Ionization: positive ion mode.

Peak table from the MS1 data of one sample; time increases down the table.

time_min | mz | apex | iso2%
15.70 | 646.566 | 4.8e1 | -
15.70 | 678.632 | 4.6e1 | -
15.70 | 932.550 | 3.6e1 | -
15.70 | 589.500 | 3.4e1 | -
15.70 | 623.583 | 3.4e1 | -
15.70 | 542.519 | 2.7e1 | -
15.70 | 245.873 | 2.4e1 | -
15.70 | 158.961 | 1.6e1 | -
15.70 | 114.016 | 1.5e1 | -
15.70 | 103.958 | 1.4e1 | -
15.71 | 582.548 | 5.6e1 | -
15.71 | 616.533 | 5.2e1 | -
15.71 | 365.248 | 3.4e1 | -
15.71 | 659.585 | 3.2e1 | -
15.71 | 637.596 | 2.9e1 | -
15.71 | 651.613 | 2.1e1 | -
15.71 | 940.497 | 1.9e1 | -
15.72 | 595.558 | 4.1e1 | -
15.72 | 674.611 | 3.8e1 | -
15.72 | 688.623 | 3.2e1 | -
15.72 | 704.645 | 2.9e1 | -
15.72 | 687.599 | 2.1e1 | -
15.72 | 726.627 | 2.0e1 | -
15.72 | 571.433 | 1.5e1 | -
15.73 | 692.627 | 3.7e1 | -
15.73 | 570.540 | 2.5e1 | -
15.73 | 673.600 | 2.0e1 | -
15.73 | 695.636 | 1.4e1 | -
15.74 | 144.984 | 5.9e1 | -
15.74 | 670.553 | 3.1e1 | -
15.74 | 661.592 | 2.8e1 | -
15.75 | 538.500 | 7.3e1 | -
15.75 | 634.578 | 6.5e1 | -
15.75 | 526.501 | 5.4e1 | -
15.75 | 534.461 | 4.9e1 | -
15.75 | 579.524 | 4.2e1 | -
15.75 | 659.570 | 2.7e1 | -
15.75 | 544.444 | 1.9e1 | -
15.75 | 519.422 | 1.7e1 | -
15.75 | 536.482 | 7.3e1 | -
